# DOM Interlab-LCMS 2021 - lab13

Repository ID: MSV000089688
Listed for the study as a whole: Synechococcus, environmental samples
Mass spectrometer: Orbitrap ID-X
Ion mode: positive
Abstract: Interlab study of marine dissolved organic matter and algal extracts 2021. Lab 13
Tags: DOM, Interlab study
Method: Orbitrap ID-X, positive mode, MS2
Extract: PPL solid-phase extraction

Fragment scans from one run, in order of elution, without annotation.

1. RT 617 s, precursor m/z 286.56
57.13=0.02
86.15=0.07
100.17=0.14
268.53=1.00
269.53=0.05
286.56=0.32

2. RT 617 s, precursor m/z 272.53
57.13=0.08
58.12=0.17
71.16=0.04
85.19=0.01
104.17=0.21
181.30=0.01
209.32=0.01
272.53=1.00
272.56=0.02

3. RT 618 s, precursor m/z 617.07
81.15=0.02
99.18=0.03
115.19=0.11
117.21=1.00
118.21=0.06
146.85=0.02
146.86=0.02
173.54=0.03
175.31=0.57
176.31=0.06
201.29=0.02
214.47=0.03
217.34=0.02
233.41=0.33
234.41=0.05
291.51=0.13
349.61=0.06
350.61=0.02
391.19=0.02
407.70=0.04
425.73=0.03
585.82=0.02
600.03=0.27
601.04=0.13
616.93=0.03
617.02=0.03
617.08=0.29

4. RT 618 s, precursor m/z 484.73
173.54=0.39
357.52=0.47
371.55=0.25
375.52=0.29
375.55=0.35
385.55=0.30
389.58=0.42
399.58=0.28
403.58=0.37
407.57=0.26
407.61=0.31
417.60=0.63
431.63=0.24
435.60=0.60
435.63=1.00
436.64=0.28
449.66=0.53
449.70=0.28
453.53=0.32
467.65=0.34
467.69=0.54
468.66=0.16
468.70=0.18
484.69=0.36

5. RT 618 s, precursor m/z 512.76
167.24=0.23
173.54=0.67
181.27=0.23
219.32=0.22
353.49=0.26
357.52=0.24
385.55=0.35
403.57=0.34
413.57=0.32
413.60=0.29
417.61=0.44
427.63=0.20
431.60=0.36
435.63=0.31
435.67=0.20
445.63=0.57
445.66=0.42
459.69=0.26
459.73=0.18
463.62=0.35
463.66=1.00
463.69=0.39
464.66=0.34
477.68=0.48
477.72=0.65
478.69=0.27
495.68=0.25
495.71=0.53
495.75=0.29
496.72=0.31
512.84=0.24

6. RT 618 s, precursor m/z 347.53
111.15=0.06
149.24=0.06
210.37=0.08
213.32=0.10
237.38=0.12
238.39=0.40
248.38=0.11
251.27=0.05
265.41=0.13
266.41=1.00
269.42=0.06
287.45=0.07
298.47=0.07
307.35=0.13
315.47=0.08
329.50=0.06
347.49=0.07
347.53=0.15

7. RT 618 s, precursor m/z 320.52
85.11=0.20
97.20=0.19
109.14=0.09
113.14=0.14
125.22=0.31
133.23=0.42
151.26=0.17
153.24=0.15
161.26=0.28
179.28=0.48
189.28=0.23
203.33=0.79
207.31=0.65
211.34=0.62
225.34=0.52
239.36=1.00
243.40=0.79
271.42=0.26
280.47=0.29

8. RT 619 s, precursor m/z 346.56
111.15=0.08
127.20=0.04
181.30=0.05
201.33=0.05
209.36=0.09
219.36=0.09
229.35=0.04
237.38=0.45
238.39=0.05
247.38=0.11
265.41=1.00
266.41=0.13
279.44=0.05
297.46=0.06
346.54=0.05
346.62=0.04

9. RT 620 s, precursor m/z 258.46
55.11=0.07
69.14=0.07
81.15=0.13
83.17=0.12
95.18=0.11
97.20=0.09
107.19=0.09
121.22=0.07
163.31=0.17
164.31=0.19
174.31=0.08
181.34=0.10
181.36=0.20
182.34=0.09
226.40=0.09
227.41=1.00

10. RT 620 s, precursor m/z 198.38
55.07=0.07
55.11=0.59
57.02=0.04
57.13=0.36
69.14=0.48
75.01=0.04
81.15=0.22
83.17=0.69
86.15=0.16
95.18=0.17
97.20=0.42
100.17=0.19
107.19=0.22
108.10=0.03
111.19=0.17
114.20=0.19
116.08=0.20
121.22=0.16
130.05=0.03
146.84=0.03
146.85=0.04
157.15=0.03
163.31=0.63
181.34=0.47
198.38=1.00

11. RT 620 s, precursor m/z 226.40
55.07=0.04
55.11=0.26
57.13=0.15
67.12=0.12
69.14=0.19
81.15=0.29
83.17=0.31
85.04=0.02
93.16=0.13
95.18=0.25
97.20=0.18
107.19=0.18
118.10=0.01
121.22=0.16
141.14=0.02
163.31=0.31
180.35=0.61
181.34=0.12
198.38=0.13
226.40=1.00

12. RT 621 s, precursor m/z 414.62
173.54=0.44
229.35=0.38
270.55=0.67
275.40=0.53
289.43=0.41
307.42=0.36
307.46=0.60
317.45=0.36
317.49=0.47
321.49=0.43
335.48=0.71
339.52=0.44
349.51=0.66
367.54=1.00
381.57=0.45
385.55=0.39

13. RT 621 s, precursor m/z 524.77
173.54=0.49
201.33=0.16
245.36=0.14
271.50=0.23
327.58=1.00
397.56=0.23
397.59=0.17
415.59=0.21
416.59=0.13
425.62=0.15
429.62=0.25
429.65=0.13
439.65=0.17
443.61=0.18
443.65=0.16
447.64=0.24
457.64=0.24
457.67=0.35
462.68=0.12
471.70=0.27
471.74=0.13
472.71=0.12
475.67=0.49
475.70=0.41
476.67=0.19
476.71=0.15
489.70=0.38
489.73=0.39
489.77=0.16
490.70=0.24
490.74=0.15
493.69=0.18
507.69=0.14
507.73=0.43
507.76=0.33
508.73=0.17

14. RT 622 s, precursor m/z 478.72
323.48=0.25
351.51=0.31
355.54=0.23
369.54=0.28
383.57=0.45
383.60=0.27
387.56=0.28
397.59=0.25
401.59=0.40
411.59=0.33
411.62=0.24
415.59=0.25
415.62=0.30
425.65=0.22
429.62=0.68
429.65=0.28
443.65=0.59
443.68=0.54
444.65=0.15
446.66=0.16
447.64=0.43
461.67=1.00
461.71=0.53
478.68=0.26
478.72=0.36
478.76=0.18

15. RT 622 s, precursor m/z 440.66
173.54=0.32
285.43=0.44
299.42=0.24
313.45=0.51
331.48=0.49
345.51=0.56
349.51=0.35
359.50=0.29
363.54=0.53
373.53=0.60
377.57=0.27
391.56=1.00
391.60=0.29
405.59=0.65
405.63=0.36
423.62=0.90
423.66=0.29
440.67=0.16
440.70=0.14

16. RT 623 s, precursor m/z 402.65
173.54=0.09
233.35=0.07
261.37=0.09
261.41=0.26
275.40=0.06
275.44=0.16
293.43=0.10
303.46=1.00
304.46=0.19
321.45=0.09
321.49=0.10
335.52=0.38
336.52=0.08
353.51=0.15
353.55=0.07
385.58=0.07
402.74=0.47

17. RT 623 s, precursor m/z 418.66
111.15=0.20
129.18=0.17
137.18=1.00
165.25=0.15
183.28=0.17
201.31=0.42
245.36=0.15
259.39=0.21
277.42=0.23
309.48=0.14
327.48=0.14
337.50=0.19
341.51=0.18
387.56=0.15
401.59=0.19
418.60=0.21
418.64=0.18
418.75=0.10

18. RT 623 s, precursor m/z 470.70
173.54=0.41
283.41=0.25
329.46=0.32
343.49=0.32
361.52=0.31
371.52=0.30
375.55=0.42
389.55=0.40
393.58=0.34
403.57=0.50
403.61=0.34
421.60=1.00
421.64=0.27
422.61=0.26
429.61=0.24
435.63=0.59
435.67=0.46
453.66=0.46
453.70=0.24
454.67=0.18

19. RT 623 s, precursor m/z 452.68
297.44=0.33
315.47=0.30
325.47=0.37
343.49=0.46
357.52=0.39
361.52=0.36
371.52=0.38
371.55=0.28
375.55=0.47
385.55=0.57
403.57=0.98
403.61=0.40
417.60=0.69
417.64=0.50
421.60=0.33
435.63=1.00
435.67=0.43
452.68=0.41

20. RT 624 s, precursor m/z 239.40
55.07=0.04
57.09=0.22
57.13=0.11
67.12=0.12
81.11=0.04
81.15=0.17
95.18=0.14
109.21=0.15
119.20=0.12
121.22=0.10
123.20=0.11
125.18=0.12
161.29=0.12
163.27=0.20
179.32=0.21
197.35=0.12
207.34=0.29
239.40=1.00

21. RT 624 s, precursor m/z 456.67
175.22=0.30
287.41=0.29
329.50=0.30
347.49=0.45
347.53=0.28
361.52=0.31
361.56=0.31
375.52=0.37
379.55=0.37
389.55=0.41
389.58=0.53
393.58=0.31
407.57=1.00
407.61=0.64
421.60=0.47
421.64=0.47
439.63=0.50
439.67=0.26
456.66=0.16

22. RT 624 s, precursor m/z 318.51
115.15=0.03
121.22=0.07
149.24=0.08
167.27=0.12
177.27=0.09
187.33=0.12
195.30=0.72
205.36=0.10
209.32=0.12
223.39=0.10
237.35=0.60
237.42=0.17
251.41=0.15
269.41=1.00
269.44=0.36
270.41=0.09
283.47=0.10

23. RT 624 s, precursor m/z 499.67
81.15=0.11
83.17=0.11
93.16=0.11
95.18=0.26
107.19=0.12
121.22=0.20
149.24=0.18
173.54=0.13
213.36=0.09
217.34=0.09
291.52=0.23
323.58=0.21
339.57=0.10
433.62=0.12
433.65=0.06
451.61=0.10
451.64=0.24
464.70=0.06
465.67=0.10
482.73=0.05
483.70=0.08
499.67=1.00
499.73=0.26
499.76=0.10

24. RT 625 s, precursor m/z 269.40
93.16=0.07
107.19=0.23
111.15=0.09
115.15=0.02
121.22=0.13
135.21=0.10
139.25=0.14
149.24=0.16
167.27=0.37
177.27=0.12
181.34=0.17
195.29=1.00
205.29=0.07
209.32=0.16
237.35=0.50
251.41=0.08
269.40=0.12

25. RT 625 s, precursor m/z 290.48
111.15=0.26
112.16=0.17
115.15=0.04
146.25=0.09
153.28=0.10
154.28=0.23
163.27=0.11
164.28=0.36
181.30=0.17
182.31=0.51
191.30=0.14
192.30=0.62
209.32=0.13
210.33=0.53
227.35=0.23
228.36=1.00
242.39=0.69
251.30=0.03

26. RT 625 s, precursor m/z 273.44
67.12=0.11
83.13=0.14
109.21=0.11
111.15=0.56
111.19=0.15
115.15=0.05
121.22=0.10
135.25=0.19
145.24=0.13
153.28=0.38
163.27=0.46
173.27=0.09
181.30=0.61
191.30=0.69
209.32=0.24
227.35=1.00
241.38=0.10

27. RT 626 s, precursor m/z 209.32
55.07=0.09
67.12=0.08
81.11=0.01
81.15=0.07
83.13=0.16
85.04=0.11
85.11=0.01
86.05=0.01
93.16=0.09
103.07=0.03
111.15=0.25
111.19=0.08
126.11=0.03
127.10=0.01
135.25=0.07
144.14=0.01
145.25=0.06
149.24=0.06
153.28=0.07
163.27=0.12
181.30=0.09
191.30=0.15
194.32=0.09
209.32=0.21
209.36=1.00

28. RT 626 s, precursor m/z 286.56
57.13=0.05
58.12=0.18
71.16=0.02
118.20=0.21
173.54=0.01
255.41=0.02
286.56=1.00

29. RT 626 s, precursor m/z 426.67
299.46=0.42
317.45=0.21
317.49=0.44
327.48=0.20
331.48=0.20
345.51=0.54
349.55=0.48
359.50=0.20
359.54=0.41
377.53=0.42
377.57=1.00
378.57=0.20
391.60=0.24
395.60=0.19
409.59=0.29
409.63=0.31

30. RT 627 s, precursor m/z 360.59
85.15=0.14
93.16=0.13
111.15=0.16
115.15=0.12
135.25=0.12
173.30=0.29
187.33=0.14
197.33=0.14
215.36=0.58
233.38=1.00
234.39=0.17
243.38=0.20
247.41=0.30
261.41=0.31
279.44=0.36
293.47=0.24
311.49=0.31

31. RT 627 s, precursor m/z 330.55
107.19=0.06
133.23=0.06
137.20=0.12
137.23=0.12
199.35=0.06
217.37=0.11
227.37=0.08
235.40=0.26
245.40=0.23
263.42=1.00
264.43=0.11
281.45=0.94
282.46=0.09
295.48=0.06
313.51=0.08
330.63=0.09

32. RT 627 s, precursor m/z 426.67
241.36=0.23
259.39=0.24
287.41=0.27
291.45=0.27
301.44=0.43
319.47=0.41
329.46=0.28
333.50=0.45
347.49=0.35
351.53=0.33
361.52=0.56
379.51=0.22
379.55=1.00
387.56=0.29
393.58=0.42
411.61=0.46

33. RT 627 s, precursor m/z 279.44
95.14=0.09
95.18=0.11
107.16=0.11
111.15=0.12
121.18=0.15
135.18=0.15
135.21=0.09
159.27=0.15
163.24=0.09
173.30=0.10
201.33=0.37
205.33=0.18
219.27=0.39
219.36=0.29
229.35=0.09
247.38=1.00
279.37=0.92
279.44=0.42

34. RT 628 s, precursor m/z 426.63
173.54=0.34
229.35=0.25
299.46=0.44
317.45=0.29
317.49=0.42
327.48=0.25
331.48=0.28
345.51=0.46
349.55=0.54
359.54=0.48
377.53=0.71
377.57=1.00
378.57=0.27
391.60=0.28
409.59=0.52
409.63=0.24

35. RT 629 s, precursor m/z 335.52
123.20=0.18
145.24=0.17
159.27=0.21
173.55=0.19
201.29=0.22
215.32=0.28
243.34=0.18
243.38=0.26
257.41=0.27
275.40=0.19
275.44=0.29
285.43=0.24
303.42=0.22
303.46=0.39
335.52=1.00
335.55=0.41

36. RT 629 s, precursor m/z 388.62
95.18=0.58
109.17=0.59
109.21=0.63
113.17=0.63
177.27=0.61
191.30=0.73
289.43=0.99
297.44=0.65
311.47=0.76
329.50=0.98
339.48=0.67
339.52=0.96
357.52=1.00
371.55=0.67
388.57=0.73
388.60=0.83

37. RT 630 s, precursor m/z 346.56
95.14=0.06
111.15=0.04
163.27=0.06
205.33=0.19
219.35=0.09
223.35=0.07
229.35=0.04
237.38=0.38
238.39=0.04
247.38=0.87
248.38=0.12
265.41=0.16
279.44=1.00
280.44=0.16
297.46=0.08
311.49=0.11

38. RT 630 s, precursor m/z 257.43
69.14=0.22
95.18=0.14
105.17=0.09
113.17=0.11
119.20=0.13
121.22=0.21
123.20=0.10
123.24=0.10
137.23=0.11
161.29=0.60
179.32=0.76
189.31=0.14
197.35=0.14
207.34=1.00
225.37=0.16
243.40=0.26

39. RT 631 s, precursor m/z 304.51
81.15=0.20
95.18=0.11
99.18=0.07
125.18=0.17
133.23=0.07
135.25=0.18
149.28=0.12
159.27=0.40
177.30=1.00
179.32=0.11
205.33=0.16
209.36=0.99
223.35=0.11
237.38=0.10
255.41=0.29
287.47=0.09

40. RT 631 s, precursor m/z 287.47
67.12=0.12
81.15=0.34
93.16=0.14
95.18=0.19
121.22=0.08
125.18=0.19
133.23=0.09
135.25=0.24
149.28=0.16
159.27=0.48
177.30=1.00
205.33=0.16
209.36=0.58
211.38=0.11
239.40=0.30
287.45=0.10
